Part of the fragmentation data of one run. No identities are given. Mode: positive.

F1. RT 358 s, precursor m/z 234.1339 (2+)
mz,intensity
69.0343,5
71.0373,5
72.0817,7
74.0607,8
75.0643,4
115.0631,6
152.4108,2
170.1179,10
188.1279,8
198.1122,4
216.1234,100
234.1331,24

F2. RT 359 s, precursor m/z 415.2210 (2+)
mz,intensity
55.0551,6
70.0660,2
72.0816,40
86.0972,13
118.0866,5
143.1178,3
189.1236,100
415.2191,2

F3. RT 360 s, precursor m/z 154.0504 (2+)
mz,intensity
66.0348,1
67.0381,2
67.0422,1
68.0139,2
77.6653,1
78.0346,1
80.0502,2
82.0660,1
85.0976,1
95.0247,2
95.0607,2
96.0450,1
107.0610,1
108.0450,7
108.0642,8
110.0607,6
110.0797,3
113.0353,3
126.0551,8
136.0393,2
136.0597,15
154.0499,100

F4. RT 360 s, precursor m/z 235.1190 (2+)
mz,intensity
58.0660,5
70.0659,9
81.0455,2
82.0532,7
83.0611,6
86.0971,89
93.0454,4
110.0717,22
162.1024,2
166.0613,2
207.1242,2
217.1273,6
235.1191,100

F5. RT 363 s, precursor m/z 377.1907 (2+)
mz,intensity
55.0551,7
69.0341,4
70.0660,10
72.0815,11
84.0814,9
86.0972,4
97.0290,3
112.0399,3
114.0920,3
116.0710,11
150.0916,5
189.1246,4
198.1125,4
215.1391,15
216.1233,27
234.1344,4
243.0884,3
293.1496,62
323.1591,6
341.1707,91
359.1813,47
377.1929,100

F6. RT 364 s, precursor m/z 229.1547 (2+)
mz,intensity
69.0706,3
70.0659,32
84.0450,4
86.0970,55
115.0543,2
116.0709,100
118.0753,2
183.0915,9
229.1542,27

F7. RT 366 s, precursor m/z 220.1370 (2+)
mz,intensity
57.0708,4
60.0453,2
67.0552,6
69.0707,3
70.0296,10
72.0452,9
72.0816,9
73.0848,6
85.0657,5
86.0970,4
87.1005,4
90.0556,100
95.0498,5
98.0241,7
103.0762,6
116.0346,16
124.0759,6
142.0863,5
166.0867,3
174.1128,4
184.0969,30
202.1075,52

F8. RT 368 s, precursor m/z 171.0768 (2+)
mz,intensity
55.0551,3
56.0504,2
57.0344,3
68.9980,6
72.0452,6
72.0815,8
81.0453,5
84.0451,4
89.0716,3
96.0688,30
97.0766,19
125.0712,85
125.1074,5
143.1179,4
153.0656,2
171.0765,100

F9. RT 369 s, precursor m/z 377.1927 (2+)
mz,intensity
55.0551,6
69.0344,4
70.0659,12
72.0816,10
81.0344,3
82.0660,3
84.0815,9
112.0401,4
114.0919,3
116.0709,11
150.0917,5
189.1237,3
198.1130,4
199.1213,3
215.1393,14
216.1233,29
234.1348,4
293.1495,57
323.1597,6
341.1707,83
359.1811,46
377.1927,100

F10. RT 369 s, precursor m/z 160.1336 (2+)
mz,intensity
56.0504,4
58.0660,3
60.0816,4
100.0763,100
160.1333,24

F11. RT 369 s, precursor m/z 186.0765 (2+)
mz,intensity
53.0395,3
55.0550,3
56.0503,12
60.0453,5
70.0660,8
77.7298,3
81.0342,3
82.0658,28
96.0813,3
98.0604,16
100.0763,7
112.0759,7
116.0712,7
126.0551,14
128.0709,100
138.0553,10
140.0706,9
144.0655,37
150.0551,3
158.0816,5
168.0654,13
186.0761,39

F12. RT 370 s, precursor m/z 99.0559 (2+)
mz,intensity
54.0348,3
81.0455,100
99.0559,7

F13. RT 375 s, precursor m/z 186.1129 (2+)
mz,intensity
55.0552,4
56.0504,11
70.0659,8
81.0344,4
82.0658,28
98.0606,10
100.0764,2
112.0763,5
116.0710,6
122.0607,5
126.0551,8
128.0708,100
138.0545,8
140.0708,6
140.1268,4
144.0657,27
150.0558,3
158.0816,3
168.0654,10
186.1128,16

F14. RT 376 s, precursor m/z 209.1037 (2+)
mz,intensity
69.0344,2
70.0659,14
72.0815,1
81.0454,5
82.0533,13
83.0611,5
84.0452,6
93.0452,5
95.0608,3
110.0717,23
111.0448,1
114.0916,12
129.0550,3
136.0871,9
138.0664,1
147.0647,1
164.0823,3
166.0614,7
181.0957,7
181.1118,14
192.0769,6
209.1046,100

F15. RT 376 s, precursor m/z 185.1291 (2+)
mz,intensity
54.1261,1
55.0551,4
58.9354,1
68.0503,1
70.0660,5
72.0816,1
77.8057,1
77.9426,1
78.3898,1
84.0815,1
85.0767,6
85.5881,1
86.3629,1
98.0607,1
107.8789,1
139.1232,36
144.0657,1
152.7660,1
154.2545,1
157.0968,1
165.7605,1
185.1287,100

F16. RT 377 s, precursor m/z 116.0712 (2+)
mz,intensity
55.0187,13
55.0551,3
56.0504,1
70.0659,55
98.0606,27
116.0710,100

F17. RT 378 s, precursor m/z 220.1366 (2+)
mz,intensity
57.0709,5
59.0500,3
67.0551,6
69.0707,3
70.0296,9
72.0452,9
72.0817,4
73.0847,4
85.0656,5
90.0556,100
95.0500,4
96.0817,2
98.0242,8
103.0758,6
116.0346,14
124.0758,7
142.0866,5
160.0970,2
166.0865,2
174.1125,4
184.0971,32
202.1076,52

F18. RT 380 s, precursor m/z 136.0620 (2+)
mz,intensity
92.0253,1
94.0405,2
119.0356,10
136.0620,100

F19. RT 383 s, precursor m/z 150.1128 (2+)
mz,intensity
56.0502,2
70.0659,15
75.0493,1
78.2532,1
78.3023,1
78.3520,1
78.3739,1
81.7664,1
81.8731,1
85.6134,1
85.6371,1
86.3729,1
88.0764,11
103.5376,1
103.6056,1
104.0530,2
106.0868,1
114.0916,4
132.1021,29
150.1126,100
153.3006,1
165.6382,1

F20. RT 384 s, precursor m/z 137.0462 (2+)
mz,intensity
55.0300,2
82.0409,1
94.0408,3
110.0353,9
119.0355,4
120.0392,1
137.0461,100

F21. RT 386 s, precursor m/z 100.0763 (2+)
mz,intensity
55.0551,2
56.0504,13
72.0815,2
82.0658,4
83.0863,1
100.0763,100

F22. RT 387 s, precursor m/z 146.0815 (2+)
mz,intensity
72.0818,6
81.1133,5
81.1184,4
82.0661,5
84.8298,4
84.8357,4
84.8416,4
84.8472,6
86.0608,100
91.0551,6
93.0993,4
93.1067,4
93.1201,4
96.2247,4
97.7177,4
100.0764,58
102.6563,4
107.8770,4
118.0659,4
128.0495,23
146.0804,28
150.8370,4

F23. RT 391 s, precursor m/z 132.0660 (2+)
mz,intensity
52.4337,5
70.6997,5
74.6396,5
77.8238,5
77.8410,5
77.9014,5
77.9177,5
77.9501,5
77.9554,6
81.4176,5
85.1911,6
85.2075,5
86.0608,15
86.0973,58
86.3671,5
89.1983,6
90.0556,100
93.2828,5
96.2328,4
102.9405,5
107.8834,7
121.7943,5

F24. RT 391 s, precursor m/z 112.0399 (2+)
mz,intensity
70.0660,2
94.0294,2
95.0610,7
112.0398,100

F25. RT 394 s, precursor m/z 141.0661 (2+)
mz,intensity
68.0504,3
95.0611,100
141.0660,32

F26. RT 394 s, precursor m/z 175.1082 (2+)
mz,intensity
55.0551,11
72.0816,100
175.1073,5

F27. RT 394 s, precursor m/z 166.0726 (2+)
mz,intensity
55.0300,1
67.0300,1
69.0456,1
79.0298,1
94.0407,1
96.0561,1
107.0247,2
120.0809,1
121.0510,1
124.0509,7
142.0616,1
149.0460,13
166.0726,100

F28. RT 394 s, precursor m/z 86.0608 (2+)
mz,intensity
69.0343,6
69.0705,1
71.9370,1
71.9536,1
71.9667,1
71.9715,1
71.9759,1
75.0161,1
75.0642,1
75.0690,1
75.0738,1
75.0900,1
78.3456,1
78.3606,1
78.3661,1
78.3712,1
78.3807,1
78.3887,1
81.8908,1
86.0608,100
98.6442,1
98.6761,1

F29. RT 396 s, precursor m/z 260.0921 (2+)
mz,intensity
72.0815,5
74.0610,6
83.0612,11
84.0451,27
86.0972,23
91.0548,14
95.0497,40
96.0450,100
101.0716,5
119.0496,22
123.0443,28
129.0660,4
130.0502,5
132.1022,11
147.0442,14
147.0766,25
165.0547,45
197.1288,26
219.1336,8
242.1499,45
243.1344,29
260.0916,74

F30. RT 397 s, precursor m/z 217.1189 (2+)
mz,intensity
56.0504,9
57.0344,2
70.0660,35
72.0815,4
74.0609,40
84.0451,3
116.0711,100
130.0502,2
171.1207,3
199.1081,11
217.1186,48

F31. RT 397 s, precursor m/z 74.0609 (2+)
mz,intensity
56.0504,90
57.0344,38
74.0608,100

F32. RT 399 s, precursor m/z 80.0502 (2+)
mz,intensity
53.0395,2
80.0503,100

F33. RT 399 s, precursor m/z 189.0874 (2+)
mz,intensity
59.0614,4
69.0708,4
72.0816,15
75.0559,5
83.0613,3
84.0453,2
86.0605,7
86.0971,100
88.0402,3
101.0716,7
114.0553,12
118.0866,10
129.0661,10
130.0503,12
132.1021,90
143.0824,3
143.1181,97
147.0765,18
171.0775,3
171.1131,3
189.0899,3

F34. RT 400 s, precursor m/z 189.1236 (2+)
mz,intensity
59.0615,4
69.0707,4
72.0816,14
75.0559,7
83.0613,3
84.0453,3
86.0609,9
86.0971,96
88.0397,2
101.0714,8
114.0554,10
118.0864,8
129.0661,7
130.0503,15
132.1021,96
143.0826,4
143.1181,100
144.0659,2
147.0765,20
171.1126,4
189.1236,16

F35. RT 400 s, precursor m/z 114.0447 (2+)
mz,intensity
72.0451,17
86.0720,100
104.0824,5

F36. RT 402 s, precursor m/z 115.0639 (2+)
mz,intensity
73.0487,15
86.0721,28
87.0693,31
87.0757,100
105.0863,13

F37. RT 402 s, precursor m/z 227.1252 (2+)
mz,intensity
56.0505,5
70.0660,46
84.0452,59
114.0666,54
116.0711,100
181.0974,17
209.0922,15

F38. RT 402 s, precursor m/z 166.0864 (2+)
mz,intensity
55.0301,4
67.0299,3
69.0456,7
79.0300,5
93.0704,3
94.0407,4
96.0562,8
103.0548,16
107.0243,10
120.0811,100
121.0512,4
124.0508,45
142.0615,7
149.0460,86

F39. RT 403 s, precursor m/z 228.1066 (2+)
mz,intensity
56.0504,3
70.0660,53
71.0692,30
78.0217,3
78.0524,2
84.0452,61
85.0483,37
86.3671,3
89.3229,2
93.5967,2
112.0510,9
114.0666,40
115.0644,4
115.0705,27
116.0710,78
117.0745,68
166.0977,3
182.1013,24
184.4872,3
210.0961,20
211.0716,3
228.1060,100

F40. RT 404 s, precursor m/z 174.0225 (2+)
mz,intensity
56.9803,6
86.0608,6
110.0067,4
111.9855,6
114.0552,8
128.0707,9
128.1073,5
129.9960,6
132.0658,4
132.0771,4
138.0020,2
138.0125,4
156.0115,100
156.0657,10
174.0222,66

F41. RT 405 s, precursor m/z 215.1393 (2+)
mz,intensity
70.0660,9
72.0816,100
116.0710,24
215.1392,27

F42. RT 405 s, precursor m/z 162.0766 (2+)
mz,intensity
56.0504,19
57.0344,3
60.0453,12
72.0818,3
73.0850,6
74.0609,44
77.7779,3
77.8113,3
81.2607,3
84.0452,100
85.0291,9
88.0400,3
98.0606,3
102.0555,48
103.0397,20
106.0507,10
106.0866,3
116.0710,85
119.0899,3
120.0658,69
144.0658,76
162.0763,24

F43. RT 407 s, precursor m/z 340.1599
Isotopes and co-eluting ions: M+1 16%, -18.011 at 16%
mz,intensity
114.0666,100
300.3200,3

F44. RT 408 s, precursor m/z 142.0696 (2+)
mz,intensity
69.0537,1
95.0610,7
96.0641,30
97.0659,2
97.0721,13
98.0801,1
124.0594,2
142.0699,100

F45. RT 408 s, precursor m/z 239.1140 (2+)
mz,intensity
56.0504,1
81.0455,8
82.0532,12
83.0610,6
93.0455,5
95.0611,6
110.0717,23
122.0716,11
148.0873,1
150.0669,3
166.0619,3
166.0992,1
167.0928,12
178.0622,3
193.1088,3
195.0881,48
211.1193,2
221.1043,5
239.1143,100

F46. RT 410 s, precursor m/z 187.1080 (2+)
mz,intensity
70.0660,31
72.0818,3
95.0613,2
116.0710,100
169.0967,2
187.1073,28

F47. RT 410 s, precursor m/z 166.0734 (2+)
mz,intensity
79.0550,2
93.0706,3
103.0547,16
120.0812,100
131.0493,3
149.0601,2
166.0724,8

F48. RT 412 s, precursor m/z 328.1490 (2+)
mz,intensity
56.0504,9
70.0659,91
74.0609,15
84.0451,29
102.0555,22
114.0667,2
116.0713,3
120.0658,100
132.0807,4
178.0861,7
181.0973,39
209.0921,49
215.1396,3
217.1186,4
310.1391,21
328.1490,19

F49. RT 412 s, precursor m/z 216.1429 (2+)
mz,intensity
70.0658,5
71.0692,4
72.0816,100
73.0849,59
116.0710,9
117.0743,8
170.1174,3
216.1432,34

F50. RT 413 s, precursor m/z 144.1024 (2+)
mz,intensity
55.0550,5
56.0504,8
70.0661,7
74.0609,2
81.0708,7
84.0450,5
98.0606,23
98.0970,100
102.0555,2
144.1021,52

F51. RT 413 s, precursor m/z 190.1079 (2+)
mz,intensity
79.0550,4
86.0971,3
88.0401,10
98.0972,4
103.0547,9
107.0496,6
131.0494,10
133.1056,5
144.1020,100
149.0606,4
190.1072,12

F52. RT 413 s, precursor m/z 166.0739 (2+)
mz,intensity
93.0705,3
103.0547,16
120.0811,100
131.0494,3
166.0722,3

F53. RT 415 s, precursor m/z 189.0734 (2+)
mz,intensity
69.0708,5
72.0813,7
75.0561,10
86.0605,6
86.0971,76
101.0716,5
114.0554,6
129.0658,4
130.0497,5
132.1021,62
143.1180,89
147.0765,11
189.0735,100

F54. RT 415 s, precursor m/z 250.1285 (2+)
mz,intensity
55.0550,3
72.0816,9
84.0815,6
87.0322,8
118.0868,2
131.0583,3
168.1019,6
186.1126,42
204.1233,23
214.1076,31
232.1182,100
250.1289,9

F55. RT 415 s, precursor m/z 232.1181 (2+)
mz,intensity
55.0552,6
59.0375,4
69.0344,3
70.0660,4
72.0816,22
84.0814,9
85.0290,3
87.0322,20
118.0865,5
130.0867,3
131.0578,11
150.0917,4
168.1020,19
186.1126,100
196.0973,5
204.1232,30
214.1075,64
232.1181,92

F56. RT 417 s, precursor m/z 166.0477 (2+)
mz,intensity
79.0551,2
93.0704,3
103.0548,18
120.0812,100
131.0495,3
149.0599,2

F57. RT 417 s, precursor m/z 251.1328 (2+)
mz,intensity
72.0816,7
73.0849,2
84.0814,5
85.0852,2
87.0321,7
169.1050,5
186.1127,2
187.1161,37
205.1271,21
215.1110,30
233.1217,100
251.1348,13

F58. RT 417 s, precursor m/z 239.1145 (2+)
mz,intensity
56.0505,1
68.0504,1
74.0607,1
81.0455,5
82.0534,11
83.0611,6
93.0453,4
95.0611,6
110.0717,23
122.0718,8
142.0475,2
148.0873,2
150.0658,3
166.0608,3
167.0928,12
178.0616,3
193.1087,2
195.0881,46
211.1187,2
221.1037,5
222.0887,2
239.1143,100

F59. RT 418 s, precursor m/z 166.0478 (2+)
mz,intensity
93.0705,3
103.0548,17
120.0812,100
131.0495,3

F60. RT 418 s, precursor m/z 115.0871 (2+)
mz,intensity
70.0660,100
97.0767,7
115.0870,26

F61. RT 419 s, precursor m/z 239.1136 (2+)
mz,intensity
56.0503,2
68.0505,2
81.0455,7
82.0533,12
83.0610,5
93.0453,4
95.0611,7
110.0717,25
122.0717,11
148.0871,1
150.0657,3
166.0614,4
167.0929,11
178.0615,2
193.1092,2
195.0882,52
211.1196,1
221.1037,5
239.1145,100

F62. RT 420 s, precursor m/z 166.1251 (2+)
mz,intensity
93.0705,2
103.0547,14
120.0812,100
131.0494,4

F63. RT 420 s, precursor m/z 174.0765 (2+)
mz,intensity
70.0660,6
82.0659,30
84.0451,33
86.0607,5
110.0603,6
110.0971,3
128.0708,30
128.1074,12
156.0114,16
156.0657,100
156.1025,4
174.0763,52

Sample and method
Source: Homo sapiens
Instrument: Thermo Q Exactive HF hybrid Orbitrap
Clinical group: peanut allergic
Material: feces
Time: infancy
Run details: chromatography: HILIC; SeQuant ZIC-pHILIC (150 x 2.1 mm,5um); allergic infant: Allergic infant
Data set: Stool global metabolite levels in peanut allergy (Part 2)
